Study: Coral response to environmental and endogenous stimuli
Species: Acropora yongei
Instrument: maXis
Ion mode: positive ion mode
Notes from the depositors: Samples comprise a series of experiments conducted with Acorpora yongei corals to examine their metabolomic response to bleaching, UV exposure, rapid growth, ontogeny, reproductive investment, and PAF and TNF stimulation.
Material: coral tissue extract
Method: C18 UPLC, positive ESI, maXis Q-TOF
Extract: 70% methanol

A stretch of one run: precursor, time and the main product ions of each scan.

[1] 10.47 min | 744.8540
{158.966,0.15 200.952,0.93 218.918,0.15 226.948,0.44 228.948,0.16 265.956,0.13 268.932,0.14 278.174,0.14 306.890,0.13 320.869,0.13 327.909,0.13 336.926,1.00 337.931,0.21 338.970,0.16 352.891,0.13 362.940,0.16 385.243,0.12 401.329,0.13 402.274,0.17 404.916,0.50 405.867,0.12 406.922,0.13 414.938,0.12 430.915,0.16 471.863,0.14 472.957,0.16 501.280,0.18 540.762,0.14}

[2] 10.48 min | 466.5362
{107.968,0.11 158.079,0.11 161.103,0.09 181.084,0.09 194.930,0.13 196.166,0.14 215.259,0.09 221.088,0.08 235.132,0.13 240.272,0.16 242.142,0.04 242.297,0.14 243.289,0.09 243.935,0.11 255.158,0.16 265.957,0.08 267.270,0.13 308.269,0.13 367.164,0.07 461.421,0.06 464.328,0.08 464.517,0.10 466.535,1.00}

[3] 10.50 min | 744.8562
{153.052,0.15 158.964,0.37 192.943,0.15 200.950,1.00 226.950,0.30 243.934,0.17 265.952,0.15 268.064,0.16 268.936,0.27 271.060,0.15 329.929,0.13 336.925,0.41 337.945,0.15 338.966,0.14 353.324,0.16 364.305,0.18 379.927,0.15 388.860,0.16 404.913,0.28 420.281,0.15 440.318,0.17 448.941,0.20 514.882,0.14 539.101,0.14 574.881,0.16 583.892,0.16 643.885,0.14 668.772,0.14}

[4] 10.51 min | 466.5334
{107.962,0.08 129.986,0.12 135.116,0.12 158.960,0.09 176.068,0.11 181.041,0.11 184.896,0.09 189.015,0.12 190.935,0.07 196.168,0.14 206.955,0.10 217.111,0.13 235.124,0.11 236.097,0.12 237.120,0.12 237.141,0.06 240.194,0.08 244.084,0.10 271.315,0.16 339.157,0.11 353.204,0.11 361.151,0.07 362.279,0.06 364.290,0.07 395.160,0.11 419.217,0.07 449.447,0.10 466.533,1.00}

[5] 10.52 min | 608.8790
{96.921,0.11 133.081,0.16 135.003,0.12 158.964,0.19 200.952,1.00 201.952,0.13 221.108,0.14 222.187,0.12 226.948,0.14 227.039,0.12 249.145,0.14 249.876,0.10 268.964,0.10 276.990,0.10 296.893,0.09 312.166,0.09 320.850,0.17 336.921,0.16 347.137,0.10 354.203,0.15 355.084,0.11 363.284,0.16 406.929,0.10 438.878,0.10 523.131,0.11 533.244,0.09 576.896,0.10 606.898,0.15}

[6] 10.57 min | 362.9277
{90.978,0.34 104.966,0.29 105.070,0.24 109.094,0.23 119.085,0.29 123.082,0.74 124.077,0.25 125.036,0.24 133.102,0.31 135.089,0.23 136.083,0.27 143.087,0.32 149.098,0.22 158.966,1.00 167.146,0.28 171.116,0.25 177.085,0.24 179.140,0.62 180.152,0.26 193.154,0.29 195.112,0.26 226.957,0.78 227.957,0.24 232.061,0.27 242.053,0.24 271.151,0.37 324.360,0.23 361.178,0.22}

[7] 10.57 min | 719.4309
{129.994,0.13 158.961,0.31 175.958,0.15 200.953,0.26 216.919,0.14 226.954,0.82 229.197,0.15 243.944,0.25 248.132,0.15 248.878,0.14 249.158,0.15 265.962,0.13 294.938,0.15 310.930,0.22 314.995,0.16 336.920,0.16 365.034,0.14 378.911,0.32 378.963,0.13 379.911,0.23 381.955,0.15 388.879,0.13 430.789,0.17 430.915,0.17 444.830,0.14 518.879,0.19 650.860,0.14 719.433,1.00}

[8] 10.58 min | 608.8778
{107.964,0.13 129.989,0.10 132.985,0.10 134.999,0.12 158.964,0.24 164.142,0.15 200.955,1.00 201.962,0.09 226.953,0.21 227.963,0.11 252.894,0.12 309.246,0.14 336.934,0.14 341.229,0.13 351.179,0.12 362.354,0.10 388.855,0.10 406.126,0.15 406.996,0.09 411.102,0.11 411.292,0.10 412.281,0.11 445.351,0.11 447.900,0.13 478.869,0.10 494.551,0.10 518.426,0.10 605.894,0.10}

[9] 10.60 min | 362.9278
{90.974,0.21 109.069,0.29 116.995,0.23 122.983,0.27 123.081,0.55 124.087,0.16 133.106,0.21 135.077,0.25 137.103,0.31 137.136,0.25 150.139,0.25 153.129,0.25 157.104,0.27 158.966,1.00 179.140,0.89 180.150,0.27 184.888,0.16 226.952,0.29 230.067,0.17 232.057,0.26 240.056,0.21 263.180,0.18 307.229,0.27 321.279,0.24 331.270,0.23 358.370,0.12 361.186,0.20 361.273,0.22}

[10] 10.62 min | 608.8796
{107.961,0.06 109.104,0.05 129.986,0.06 135.005,0.07 158.966,0.06 200.953,1.00 202.960,0.08 210.904,0.05 226.952,0.16 270.984,0.06 274.102,0.05 274.251,0.05 281.225,0.08 336.934,0.18 339.050,0.06 359.866,0.08 381.299,0.05 411.272,0.07 421.280,0.05 448.372,0.05 459.331,0.06 472.380,0.05 494.551,0.05 497.179,0.06 523.222,0.08 575.401,0.06 587.036,0.05 607.374,0.05}

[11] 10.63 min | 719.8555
{107.965,0.13 132.993,0.12 158.962,0.14 200.954,0.19 218.912,0.11 226.949,1.00 243.944,0.23 265.969,0.09 269.127,0.10 270.978,0.09 284.915,0.09 294.947,0.23 310.944,0.11 336.179,0.10 359.216,0.12 366.980,0.10 378.913,0.14 379.192,0.10 394.879,0.09 446.892,0.13 447.895,0.11 459.869,0.10 488.880,0.17 531.893,0.09 532.867,0.10 598.855,0.11 630.354,0.09 661.544,0.11}

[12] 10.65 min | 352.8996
{129.983,0.56 158.963,0.85 177.091,0.56 179.099,0.79 207.140,0.70 216.921,1.00 253.145,0.53 290.216,0.34 320.298,0.69 335.187,0.24 350.281,0.46 351.195,0.67 351.227,0.36}

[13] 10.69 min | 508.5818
{109.102,0.06 125.133,0.05 158.963,0.07 216.918,0.06 226.956,0.07 242.284,0.06 256.300,0.07 270.324,0.07 297.014,0.08 316.166,0.09 354.170,0.08 371.166,0.08 372.177,0.06 391.266,0.07 392.416,0.08 394.295,0.05 409.225,0.05 421.269,0.06 427.875,0.08 435.213,0.05 447.240,0.07 449.212,0.07 474.806,0.10 492.501,0.08 501.142,0.05 506.117,0.07 506.564,0.27 508.581,1.00}

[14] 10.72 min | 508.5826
{158.957,0.08 172.009,0.07 174.950,0.08 193.958,0.11 205.077,0.06 216.920,0.10 218.921,0.12 226.949,0.06 229.101,0.08 235.125,0.09 242.280,0.18 244.982,0.07 256.302,0.06 257.907,0.10 260.888,0.09 266.170,0.14 268.291,0.08 281.168,0.08 305.134,0.11 309.205,0.07 333.230,0.07 349.242,0.10 366.895,0.08 371.158,0.07 448.228,0.07 469.318,0.09 472.345,0.08 508.579,1.00}

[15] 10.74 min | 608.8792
{107.963,0.10 123.042,0.07 135.002,0.09 155.067,0.09 174.947,0.07 177.049,0.06 197.986,0.08 200.951,1.00 226.947,0.24 242.946,0.10 252.879,0.09 260.901,0.09 270.895,0.09 270.971,0.08 297.112,0.07 305.169,0.11 336.924,0.23 362.847,0.06 385.284,0.06 404.935,0.07 431.909,0.06 437.273,0.08 445.199,0.07 470.409,0.09 525.235,0.06 549.611,0.09 590.661,0.06 597.904,0.10}

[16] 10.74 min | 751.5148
{164.993,0.10 175.121,0.14 175.139,0.10 216.922,0.30 221.113,0.43 226.946,0.18 227.959,0.11 245.115,0.30 246.128,0.13 344.856,0.10 349.200,1.00 350.200,0.27 351.203,0.17 353.202,0.13 387.249,0.13 403.279,0.54 403.454,0.13 404.285,0.21 405.298,0.14 429.291,0.11 430.917,0.14 534.019,0.11 663.249,0.12 709.382,0.23 711.379,0.13 728.733,0.13 749.507,0.11 749.550,0.14}

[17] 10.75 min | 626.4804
{150.127,0.14 150.949,0.14 158.964,0.13 200.948,0.53 216.925,0.26 217.935,0.14 218.922,0.26 226.952,0.46 228.968,0.13 231.093,0.17 268.946,0.19 294.944,0.18 301.129,0.19 311.297,0.14 336.923,0.14 352.896,0.19 353.917,0.18 355.871,0.13 357.130,0.18 371.249,0.66 430.925,0.16 464.982,0.14 483.211,0.16 558.489,1.00 558.542,0.16 559.496,0.46 560.486,0.15 560.616,0.13}

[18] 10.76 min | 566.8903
{158.964,0.76 161.014,0.08 176.975,0.06 201.952,0.09 219.059,0.06 222.121,0.07 226.950,1.00 226.988,0.09 227.951,0.26 249.143,0.05 250.011,0.08 264.239,0.07 270.310,0.06 289.139,0.07 294.937,0.18 316.998,0.06 345.234,0.06 362.923,0.05 371.200,0.05 405.200,0.05 453.205,0.06 459.220,0.04 478.294,0.05 508.572,0.05 511.327,0.05 532.853,0.07 534.319,0.06 565.306,0.05}

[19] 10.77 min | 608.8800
{129.986,0.10 135.003,0.09 150.126,0.08 158.962,0.17 198.951,0.10 200.952,1.00 201.245,0.08 201.955,0.09 226.953,0.19 269.074,0.10 269.868,0.08 270.970,0.12 280.891,0.09 287.234,0.09 294.938,0.09 311.017,0.08 320.130,0.09 328.979,0.11 336.935,0.16 337.959,0.09 346.222,0.08 347.289,0.09 352.901,0.11 353.184,0.11 393.291,0.08 447.234,0.08 544.831,0.09 607.363,0.09}

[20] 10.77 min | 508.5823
{107.967,0.06 115.074,0.05 135.002,0.07 137.054,0.06 158.969,0.06 167.098,0.05 209.075,0.06 222.988,0.04 230.924,0.07 238.965,0.07 242.283,0.05 256.293,0.05 267.038,0.04 268.298,0.05 269.296,0.06 271.315,0.08 321.235,0.06 339.174,0.05 341.274,0.05 371.156,0.06 372.678,0.05 393.304,0.09 419.167,0.05 422.257,0.05 451.237,0.05 506.416,0.04 506.562,0.06 508.582,1.00}

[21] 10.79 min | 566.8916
{158.965,0.50 159.966,0.08 162.945,0.08 226.952,1.00 227.955,0.08 228.954,0.08 229.057,0.07 243.938,0.09 249.135,0.07 251.117,0.06 252.875,0.09 277.179,0.05 292.872,0.07 294.948,0.11 295.120,0.10 296.250,0.08 326.904,0.07 330.838,0.06 339.168,0.09 362.928,0.07 367.244,0.08 393.292,0.09 445.244,0.08 532.873,0.06 563.393,0.09 563.436,0.06 564.334,0.08 564.438,0.08}

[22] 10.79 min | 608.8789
{133.987,0.11 150.125,0.11 158.960,0.12 200.952,1.00 201.956,0.10 218.925,0.11 226.947,0.20 232.907,0.14 265.967,0.12 266.979,0.14 270.867,0.13 270.986,0.14 271.057,0.09 273.145,0.13 294.960,0.29 312.135,0.11 320.869,0.13 335.258,0.10 336.930,0.25 340.027,0.12 382.997,0.09 399.195,0.14 404.905,0.10 426.843,0.10 479.228,0.18 526.265,0.12 606.425,0.09 607.374,0.15}

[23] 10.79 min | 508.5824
{139.070,0.06 158.962,0.16 165.147,0.06 191.068,0.06 200.958,0.09 226.950,0.10 239.024,0.06 239.957,0.07 242.290,0.08 243.943,0.07 252.877,0.06 261.150,0.07 271.316,0.07 272.314,0.06 273.214,0.07 293.182,0.08 293.782,0.06 303.146,0.07 303.157,0.05 305.139,0.07 306.953,0.05 389.344,0.07 397.789,0.08 424.417,0.06 482.470,0.06 490.172,0.07 506.360,0.06 508.576,1.00}

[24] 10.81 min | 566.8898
{90.979,0.09 123.941,0.08 144.930,0.09 158.965,0.51 159.971,0.07 161.023,0.07 173.076,0.10 216.923,0.09 226.950,1.00 227.951,0.14 228.955,0.09 229.009,0.08 229.081,0.07 239.924,0.10 252.887,0.07 258.901,0.07 263.093,0.06 285.138,0.07 294.942,0.10 298.316,0.07 314.026,0.06 365.900,0.06 384.326,0.08 387.274,0.07 408.228,0.08 429.112,0.06 434.866,0.07 505.201,0.09}

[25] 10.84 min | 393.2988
{149.019,0.15 158.965,0.52 179.146,1.00 183.073,0.31 203.108,0.22 226.947,0.40 281.169,0.42 289.208,0.57 326.303,0.45 331.217,0.29 335.126,0.39 335.221,0.29 336.191,0.37 359.304,0.28 391.206,0.31 391.249,0.33 391.356,0.31 393.299,0.37}

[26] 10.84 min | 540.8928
{129.993,0.12 135.000,0.11 139.112,0.17 158.958,0.09 158.975,0.09 162.937,0.12 164.922,0.10 190.172,0.10 197.976,0.15 199.002,0.14 200.951,1.00 201.963,0.11 216.926,0.15 227.168,0.12 236.905,0.11 252.873,0.13 255.100,0.12 259.114,0.12 270.975,0.10 303.167,0.09 339.285,0.10 383.923,0.14 419.127,0.11 419.261,0.09 500.419,0.09 502.496,0.11 514.803,0.11 518.907,0.11}

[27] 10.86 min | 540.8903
{129.988,0.09 132.982,0.11 135.014,0.12 200.953,1.00 201.962,0.12 210.898,0.08 226.947,0.29 252.886,0.09 265.953,0.08 268.960,0.17 269.934,0.11 270.978,0.11 294.853,0.08 332.072,0.07 336.928,0.38 337.940,0.07 343.181,0.08 351.198,0.08 364.236,0.11 380.817,0.08 403.064,0.10 404.913,0.22 413.260,0.08 479.439,0.10 523.454,0.09 538.283,0.07 539.147,0.08 539.197,0.08}

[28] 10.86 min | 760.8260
{158.960,0.18 201.969,0.26 216.916,0.19 226.953,1.00 242.931,0.25 286.918,0.16 294.941,0.22 295.944,0.23 336.926,0.22 352.889,0.30 355.921,0.18 357.010,0.21 362.275,0.23 376.159,0.20 393.314,0.23 420.885,0.42 421.909,0.21 430.919,0.65 446.881,0.17 463.203,0.20 488.877,0.26 498.898,0.21 557.887,0.23 624.857,0.17 626.831,0.18 754.563,0.19 757.447,0.17 758.378,0.19}

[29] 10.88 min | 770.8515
{129.990,0.08 158.967,0.09 184.071,0.08 197.970,0.09 200.969,0.07 216.920,0.09 226.951,1.00 238.178,0.07 265.146,0.07 294.941,0.16 298.913,0.07 362.926,0.38 370.875,0.10 377.191,0.07 379.327,0.07 394.880,0.10 396.899,0.07 409.229,0.07 430.917,0.18 432.916,0.07 452.287,0.09 484.294,0.06 499.890,0.07 502.885,0.07 601.523,0.07 623.374,0.07 631.110,0.09 702.459,0.08}

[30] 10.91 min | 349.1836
{179.985,0.06 205.081,0.12 216.042,0.13 239.128,0.07 278.150,0.08 336.173,0.11 347.171,0.08 347.342,0.06 349.184,1.00}

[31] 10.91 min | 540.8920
{129.986,0.13 130.004,0.18 135.004,0.17 142.900,0.11 151.069,0.15 158.966,0.15 200.952,1.00 217.114,0.15 226.946,0.16 227.253,0.09 253.874,0.10 261.146,0.14 265.960,0.11 270.972,0.17 301.206,0.12 384.227,0.15 387.147,0.09 447.281,0.11 471.348,0.09 476.452,0.10 482.264,0.10 497.180,0.13 537.324,0.16 538.339,0.12 538.579,0.13 539.355,0.11 539.388,0.09 540.891,0.21}

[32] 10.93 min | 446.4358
{90.975,0.18 96.079,0.20 106.061,0.19 106.951,0.13 107.088,0.22 107.967,0.17 108.077,0.19 119.084,0.16 121.084,0.43 123.116,0.15 136.112,0.19 137.131,0.17 158.963,0.26 162.125,0.20 175.956,0.15 176.139,0.14 177.076,0.14 177.176,0.18 194.146,0.15 213.051,0.19 308.331,0.18 318.322,0.15 320.334,0.13 332.331,0.32 334.342,0.32 400.236,0.18 418.438,0.19 446.436,1.00}

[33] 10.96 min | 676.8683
{158.963,0.13 200.953,0.46 226.952,0.30 263.202,0.13 265.956,0.28 268.938,0.33 291.225,0.16 303.933,0.13 336.927,0.77 347.290,0.16 353.219,0.17 362.931,0.26 380.344,0.15 384.937,0.14 402.964,0.17 404.915,1.00 405.144,0.19 405.923,0.26 430.935,0.18 447.904,0.13 472.905,0.31 475.335,0.13 491.900,0.15 540.888,0.39 541.918,0.14 612.865,0.17 673.474,0.14 673.551,0.27}

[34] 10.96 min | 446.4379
{105.071,0.11 107.968,0.38 128.955,0.14 135.116,0.17 140.144,0.13 148.907,0.12 158.964,0.38 166.128,0.13 179.139,0.14 193.183,0.13 194.156,0.14 200.947,0.12 218.094,0.12 226.949,0.21 227.019,0.14 240.194,0.13 308.332,0.12 309.163,0.12 318.318,0.14 322.325,0.11 324.336,0.13 351.870,0.14 380.258,0.14 381.315,0.12 384.317,0.13 402.289,0.14 428.414,0.19 446.435,1.00}

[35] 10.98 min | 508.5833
{107.968,0.06 109.100,0.06 158.970,0.06 170.962,0.06 183.103,0.06 216.923,0.07 217.945,0.05 226.222,0.06 226.948,0.06 238.910,0.05 244.093,0.04 256.290,0.06 256.316,0.04 265.169,0.04 271.342,0.07 280.182,0.04 285.339,0.05 297.305,0.05 307.148,0.04 313.134,0.05 350.871,0.04 371.171,0.06 374.252,0.05 439.158,0.05 445.243,0.08 451.272,0.05 506.551,0.05 508.580,1.00}

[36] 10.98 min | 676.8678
{200.952,1.00 201.959,0.11 216.932,0.17 226.953,0.58 268.967,0.16 269.944,0.15 270.980,0.16 294.950,0.21 298.920,0.15 310.934,0.12 336.932,0.42 337.005,0.10 357.255,0.11 385.238,0.16 386.083,0.11 404.917,0.27 405.201,0.11 407.966,0.11 408.838,0.10 430.920,0.11 437.887,0.11 453.855,0.11 466.886,0.12 480.722,0.14 572.498,0.11 577.332,0.11 581.293,0.13 588.839,0.15}

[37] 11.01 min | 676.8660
{120.988,0.15 123.120,0.18 158.966,0.13 200.949,0.28 226.956,0.17 265.967,0.18 266.958,0.13 270.974,0.16 294.947,0.17 307.225,0.14 336.928,1.00 337.930,0.15 338.943,0.15 347.209,0.14 354.901,0.19 362.918,0.13 388.935,0.14 401.943,0.19 403.217,0.16 404.913,0.43 420.873,0.18 430.911,0.13 472.905,0.49 517.925,0.16 541.897,0.32 542.874,0.16 611.350,0.15 646.841,0.14}

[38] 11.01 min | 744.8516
{200.952,0.62 214.959,0.20 226.952,0.60 227.002,0.21 268.961,0.16 336.929,0.80 337.936,0.21 352.895,0.16 362.927,0.25 391.892,0.18 401.941,0.17 404.917,0.71 430.905,0.31 469.913,0.18 472.907,1.00 474.923,0.17 476.708,0.20 540.891,0.68 541.475,0.16 542.930,0.16 583.883,0.17 608.425,0.17 608.883,0.30 676.863,0.16 702.866,0.17 741.524,0.20 741.649,0.16 742.659,0.17}

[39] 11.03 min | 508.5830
{158.970,0.04 165.930,0.04 198.082,0.04 200.955,0.06 216.925,0.07 219.101,0.02 226.956,0.05 228.229,0.04 242.290,0.05 242.845,0.05 243.285,0.03 256.306,0.08 270.319,0.10 289.147,0.05 355.208,0.04 366.100,0.03 371.144,0.05 373.263,0.02 380.006,0.03 404.804,0.03 415.290,0.04 426.670,0.05 433.264,0.04 437.241,0.06 447.311,0.03 462.335,0.04 501.614,0.05 508.581,1.00}

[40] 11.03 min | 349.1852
{216.923,0.08 220.168,0.05 280.215,0.08 315.268,0.13 349.183,1.00}

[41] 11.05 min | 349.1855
{124.084,0.11 149.133,0.08 150.131,0.09 179.144,0.11 180.149,0.10 216.044,0.11 220.206,0.12 223.086,0.05 305.155,0.10 321.131,0.13 349.182,1.00}

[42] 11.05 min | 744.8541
{158.964,0.21 199.946,0.11 200.949,1.00 226.948,0.17 233.936,0.11 268.933,0.15 269.035,0.09 270.974,0.10 301.211,0.10 313.220,0.09 328.906,0.14 336.925,0.59 370.881,0.09 379.916,0.10 393.302,0.09 404.905,0.30 418.881,0.11 426.142,0.11 469.878,0.10 472.909,0.11 479.251,0.12 496.960,0.09 525.380,0.12 566.943,0.13 656.801,0.12 683.850,0.12 686.617,0.10 741.697,0.09}

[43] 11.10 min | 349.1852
{119.086,0.14 150.111,0.11 153.130,0.14 205.186,0.14 211.210,0.09 216.041,0.11 228.045,0.16 255.071,0.10 287.062,0.04 349.183,1.00}

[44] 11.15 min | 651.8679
{107.964,0.10 134.998,0.10 158.961,0.26 173.081,0.12 174.956,0.11 178.097,0.11 182.896,0.10 200.941,0.10 216.920,0.20 226.951,1.00 243.939,0.34 249.184,0.12 254.950,0.11 259.127,0.14 263.024,0.12 278.884,0.11 310.931,0.20 336.932,0.11 341.017,0.12 352.909,0.10 352.950,0.13 374.984,0.10 379.243,0.10 384.157,0.11 388.856,0.10 547.860,0.11 615.326,0.14 648.577,0.12}

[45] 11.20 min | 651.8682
{100.961,0.12 107.964,0.16 129.991,0.20 158.964,0.33 175.947,0.16 175.968,0.16 200.948,0.20 208.886,0.18 223.126,0.14 226.952,1.00 243.942,0.30 245.080,0.13 245.990,0.17 265.963,0.16 292.939,0.15 294.935,0.16 308.887,0.14 312.961,0.17 321.957,0.18 336.928,0.17 368.301,0.23 380.945,0.17 382.953,0.13 401.261,0.14 408.279,0.20 446.432,0.14 447.922,0.19 540.887,0.15}

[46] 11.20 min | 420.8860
{129.986,0.29 158.964,0.53 189.051,0.23 216.920,1.00 218.915,0.37 221.162,0.25 226.956,0.36 228.951,0.36 235.135,0.29 252.149,0.26 256.268,0.23 284.906,0.35 294.929,0.26 300.077,0.22 309.129,0.36 325.265,0.17 328.871,0.20 330.251,0.22 351.139,0.17 353.266,0.32 355.152,0.28 363.170,0.33 374.202,0.14 377.358,0.25 388.762,0.27 419.164,0.24 419.254,0.31 419.353,0.34}

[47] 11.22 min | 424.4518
{157.032,0.05 158.963,0.05 164.138,0.06 172.171,0.06 178.123,0.05 200.202,0.33 201.208,0.10 222.181,0.04 224.098,0.10 228.237,0.06 240.281,0.05 256.257,0.08 259.044,0.04 267.094,0.05 267.120,0.05 270.317,0.05 284.291,0.04 291.225,0.06 338.358,0.05 353.231,0.03 358.260,0.03 359.308,0.03 377.149,0.05 382.307,0.03 385.195,0.06 395.216,0.04 419.698,0.04 424.448,1.00}

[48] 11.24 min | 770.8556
{90.971,0.12 140.142,0.11 150.122,0.14 158.963,0.35 174.951,0.14 200.954,0.12 226.951,1.00 267.156,0.13 294.939,0.54 294.973,0.15 295.938,0.16 296.932,0.12 298.910,0.13 311.917,0.12 316.999,0.14 362.925,0.47 363.932,0.23 383.234,0.12 393.312,0.12 400.755,0.14 411.887,0.12 429.809,0.13 430.916,0.42 432.917,0.15 490.855,0.13 498.905,0.29 500.902,0.14 567.174,0.14}

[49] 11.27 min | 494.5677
{135.005,0.06 137.134,0.07 158.964,0.08 217.942,0.05 218.916,0.09 223.132,0.07 226.945,0.18 232.907,0.05 242.284,0.06 307.124,0.08 322.243,0.02 330.751,0.03 340.173,0.04 359.154,0.02 371.160,0.04 408.791,0.06 427.209,0.04 441.242,0.06 455.651,0.05 489.886,0.03 490.891,0.05 491.389,0.06 492.329,0.03 492.541,0.03 494.565,1.00}

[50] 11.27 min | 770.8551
{107.962,0.09 120.990,0.10 144.985,0.09 158.968,0.12 174.948,0.11 200.951,0.10 226.952,1.00 244.168,0.11 268.932,0.09 294.938,0.31 295.945,0.09 354.032,0.09 362.929,0.33 364.933,0.12 367.107,0.09 429.161,0.12 430.913,0.44 432.731,0.10 460.033,0.15 495.248,0.11 496.187,0.10 498.904,0.16 556.870,0.15 586.787,0.09 651.888,0.12 657.826,0.11 766.564,0.12 767.729,0.10}

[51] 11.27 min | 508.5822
{174.956,0.07 189.134,0.06 226.962,0.08 230.940,0.06 237.111,0.05 238.910,0.08 243.946,0.07 256.262,0.08 260.893,0.06 281.013,0.05 289.171,0.07 291.158,0.05 302.226,0.08 305.807,0.05 361.228,0.10 371.165,0.06 371.198,0.05 383.172,0.06 391.258,0.06 445.235,0.07 445.281,0.06 483.231,0.13 493.522,0.06 506.339,0.06 506.458,0.06 506.560,0.06 506.597,0.08 508.581,1.00}
